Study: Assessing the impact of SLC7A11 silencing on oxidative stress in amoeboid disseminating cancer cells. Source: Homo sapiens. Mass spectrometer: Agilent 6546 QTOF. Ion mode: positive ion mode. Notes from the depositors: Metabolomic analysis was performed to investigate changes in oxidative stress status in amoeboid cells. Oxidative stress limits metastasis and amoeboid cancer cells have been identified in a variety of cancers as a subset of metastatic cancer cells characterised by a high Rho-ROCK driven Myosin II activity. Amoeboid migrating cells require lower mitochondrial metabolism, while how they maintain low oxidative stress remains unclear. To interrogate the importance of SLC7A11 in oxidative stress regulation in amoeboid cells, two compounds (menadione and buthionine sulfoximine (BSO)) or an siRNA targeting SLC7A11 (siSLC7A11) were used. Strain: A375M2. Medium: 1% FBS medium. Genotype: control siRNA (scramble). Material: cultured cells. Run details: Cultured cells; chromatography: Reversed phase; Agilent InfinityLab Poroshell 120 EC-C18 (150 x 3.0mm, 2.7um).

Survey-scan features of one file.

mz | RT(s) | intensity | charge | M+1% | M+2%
410.322 | 1087 | 4.0e4 | 1 | 25 | 7
919.475 | 1088 | 1.4e5 | 1 | 50 | 18
516.378 | 1088 | 8.1e4 | 1 | 33 | -
525.228 | 1088 | 3.4e4 | 1 | 30 | 10
388.341 | 1088 | 2.8e4 | 1 | 35 | -
520.249 | 1090 | 4.1e4 | 1 | 26 | -
453.208 | 1091 | 1.7e5 | 1 | 25 | 6
448.252 | 1091 | 3.0e4 | 1 | 30 | -
435.197 | 1092 | 4.2e5 | 1 | 25 | 5
413.215 | 1092 | 4.7e4 | 1 | 23 | -
312.361 | 1092 | 2.8e4 | 1 | 22 | -
495.218 | 1094 | 4.9e4 | 1 | 20 | -
332.330 | 1095 | 7.8e6 | 1 | 26 | 3
240.268 | 1095 | 4.1e5 | 1 | 17 | 2
402.356 | 1096 | 9.3e5 | 1 | 27 | 4
283.262 | 1096 | 1.4e5 | 1 | 22 | 3
601.251 | 1097 | 6.9e4 | 1 | 35 | 9
337.103 | 1099 | 1.1e5 | 1 | 20 | -
339.111 | 1100 | 2.6e5 | 1 | 22 | 3
451.192 | 1100 | 9.7e4 | 1 | 26 | -
147.080 | 1100 | 9.0e4 | 1 | 14 | -
119.085 | 1100 | 2.8e4 | - | - | -
823.311 | 1101 | 9.7e4 | 1 | 48 | 17
339.176 | 1102 | 4.0e4 | 1 | 20 | -
408.291 | 1102 | 3.3e4 | 1 | 32 | -
661.272 | 1103 | 2.7e4 | 1 | 31 | -
312.361 | 1105 | 5.0e4 | 1 | 27 | -
673.207 | 1105 | 4.4e4 | 1 | 39 | 12
407.166 | 1105 | 3.3e4 | 1 | 22 | -
381.145 | 1107 | 2.9e4 | 1 | 24 | -
428.372 | 1108 | 1.5e5 | 1 | 32 | 6
400.340 | 1108 | 4.2e4 | 1 | 27 | -
284.330 | 1109 | 2.0e5 | 1 | 27 | 3
283.262 | 1109 | 8.4e4 | 1 | 24 | -
365.192 | 1109 | 3.7e4 | 1 | 18 | 18
372.346 | 1110 | 4.4e5 | 1 | 26 | 4
423.197 | 1110 | 6.5e4 | 1 | 21 | 6
411.356 | 1110 | 3.2e4 | 1 | 31 | -
326.378 | 1115 | 1.8e7 | 1 | 32 | 4
186.221 | 1115 | 2.8e5 | 1 | 16 | -
184.205 | 1115 | 6.1e4 | 1 | 12 | -
298.345 | 1118 | 2.0e5 | 1 | 27 | 3
609.333 | 1118 | 3.8e4 | 1 | 30 | -
398.361 | 1120 | 1.6e5 | 1 | 29 | -
282.278 | 1120 | 3.5e4 | - | - | -
353.134 | 1121 | 3.2e4 | 1 | 24 | -
599.235 | 1122 | 3.9e4 | 1 | 32 | -
303.228 | 1123 | 4.3e4 | 1 | 22 | -
416.371 | 1124 | 1.4e5 | 1 | 35 | 6
549.235 | 1128 | 1.2e5 | 1 | 36 | 7
413.265 | 1128 | 3.7e4 | - | - | -
381.144 | 1132 | 5.9e4 | 1 | 26 | -
383.124 | 1133 | 3.1e5 | 1 | 24 | 4
324.361 | 1133 | 2.6e5 | 1 | 27 | -
247.072 | 1133 | 1.1e5 | 1 | 18 | -
743.258 | 1133 | 6.3e4 | 1 | 52 | 14
105.033 | 1133 | 5.4e4 | - | - | -
261.087 | 1133 | 4.9e4 | 1 | 20 | -
343.131 | 1133 | 3.6e4 | 1 | 24 | -
757.407 | 1133 | 3.4e4 | 1 | 56 | 20
913.521 | 1133 | 3.3e4 | 1 | 67 | 30
897.526 | 1133 | 3.2e4 | 1 | 55 | 24
365.113 | 1134 | 1.3e5 | 1 | 26 | -
222.148 | 1134 | 7.4e4 | 1 | 16 | -
340.392 | 1134 | 5.1e4 | 1 | 21 | -
166.085 | 1134 | 3.1e4 | - | - | -
386.360 | 1134 | 3.1e4 | - | - | -
381.108 | 1135 | 3.2e4 | 1 | 28 | -
367.129 | 1136 | 9.2e4 | 1 | 24 | -
397.139 | 1136 | 4.6e4 | 1 | 25 | -
413.191 | 1137 | 1.7e5 | 1 | 29 | 6
547.248 | 1139 | 5.4e4 | 1 | 28 | 11
360.361 | 1140 | 6.3e5 | 1 | 25 | 4
371.115 | 1140 | 2.3e5 | 1 | 27 | 4
147.080 | 1140 | 7.8e4 | 1 | 14 | -
268.298 | 1140 | 3.0e4 | - | - | -
734.506 | 1140 | 2.7e4 | 1 | 54 | -
416.371 | 1141 | 4.1e4 | 1 | 29 | -
438.353 | 1141 | 3.6e4 | 1 | 29 | -
347.181 | 1141 | 2.9e4 | - | - | -
509.233 | 1143 | 7.5e4 | 1 | 32 | 9
457.152 | 1144 | 3.2e4 | 1 | 29 | -
430.387 | 1145 | 1.2e6 | 1 | 29 | 5
311.293 | 1145 | 1.5e5 | 1 | 25 | -
556.454 | 1145 | 3.1e4 | 1 | 43 | -
351.176 | 1146 | 3.0e4 | 1 | 22 | -
431.296 | 1147 | 4.0e4 | 1 | 28 | -
354.408 | 1148 | 4.6e4 | 1 | 27 | -
388.359 | 1148 | 3.5e4 | - | - | -
387.270 | 1149 | 7.9e4 | 1 | 23 | -
428.371 | 1150 | 6.2e4 | 1 | 32 | -
343.244 | 1151 | 6.0e4 | 1 | 21 | -
299.218 | 1151 | 3.5e4 | 1 | 22 | -
400.377 | 1152 | 4.9e5 | 1 | 28 | 5
311.293 | 1152 | 8.6e4 | 1 | 26 | -
552.267 | 1152 | 2.8e4 | 1 | 35 | -
312.361 | 1153 | 1.1e5 | 1 | 24 | -
397.272 | 1155 | 1.2e5 | - | - | -
326.377 | 1156 | 2.8e5 | 1 | 25 | 3
358.978 | 1158 | 8.2e4 | 1 | 16 | 63
289.152 | 1158 | 3.6e4 | - | - | -
465.243 | 1158 | 3.5e4 | 1 | 28 | -
570.470 | 1159 | 5.1e4 | 1 | 39 | 9
444.403 | 1160 | 9.2e4 | 1 | 29 | -
451.228 | 1160 | 5.3e4 | 1 | 27 | -
843.365 | 1160 | 3.3e4 | 1 | 48 | -
345.166 | 1162 | 1.3e5 | 1 | 24 | -
327.155 | 1163 | 6.6e5 | 1 | 18 | 3
241.121 | 1163 | 5.7e4 | 1 | 27 | -
213.126 | 1163 | 5.2e4 | 1 | 17 | -
273.147 | 1163 | 4.5e4 | 1 | 18 | -
116.088 | 1163 | 3.3e4 | - | - | -
351.134 | 1164 | 6.9e5 | 1 | 22 | 3
209.095 | 1164 | 9.5e4 | 1 | 16 | -
865.536 | 1164 | 4.2e4 | 1 | 69 | 29
381.144 | 1165 | 4.0e4 | 1 | 26 | -
386.380 | 1167 | 1.6e6 | 1 | 31 | 6
143.085 | 1167 | 4.1e4 | - | - | -
199.111 | 1168 | 4.5e4 | - | - | -
569.290 | 1171 | 9.7e4 | 1 | 35 | 9
386.422 | 1171 | 6.2e4 | - | - | -
584.485 | 1171 | 3.8e4 | 1 | 37 | -
235.168 | 1172 | 1.7e5 | 1 | 19 | -
493.238 | 1174 | 3.7e4 | 1 | 29 | -
249.183 | 1175 | 5.0e4 | 1 | 21 | -
567.274 | 1175 | 4.1e4 | 1 | 33 | -
352.244 | 1176 | 8.1e4 | 1 | 22 | -
398.275 | 1177 | 3.6e4 | - | - | -
561.228 | 1179 | 2.5e5 | 1 | 31 | 6
465.243 | 1179 | 5.6e4 | 1 | 30 | -
340.392 | 1180 | 6.2e4 | 1 | 26 | -
221.116 | 1181 | 2.0e5 | 1 | 16 | -
299.160 | 1181 | 2.0e5 | 1 | 21 | 3
161.095 | 1181 | 6.8e4 | 1 | 14 | -
587.482 | 1181 | 6.3e4 | 1 | 56 | -
203.106 | 1181 | 5.0e4 | 1 | 14 | -
354.981 | 1181 | 4.9e4 | 1 | 13 | 18
294.205 | 1181 | 4.6e4 | 1 | 23 | -
537.904 | 1181 | 4.6e4 | 1 | 17 | 64
235.132 | 1181 | 4.3e4 | 1 | 19 | -
277.178 | 1181 | 3.3e4 | 1 | 25 | -
607.240 | 1183 | 5.3e4 | 1 | 31 | -
381.144 | 1186 | 7.0e4 | 1 | 36 | -
365.113 | 1186 | 5.2e4 | 1 | 30 | -
521.204 | 1187 | 1.6e5 | 1 | 37 | 8
365.134 | 1189 | 7.6e4 | - | - | -
479.259 | 1190 | 4.5e4 | 1 | 27 | -
421.218 | 1191 | 1.3e6 | 1 | 24 | 5
399.235 | 1191 | 3.5e4 | 1 | 28 | -
497.212 | 1192 | 7.5e4 | 1 | 38 | -
489.208 | 1193 | 1.9e6 | 1 | 27 | 5
484.252 | 1193 | 8.8e4 | 1 | 35 | 10
395.204 | 1193 | 5.9e4 | 1 | 23 | -
505.181 | 1193 | 4.0e4 | - | - | -
1107.450 | 1193 | 3.6e4 | 1 | 53 | 28
519.410 | 1195 | 4.3e4 | - | - | -
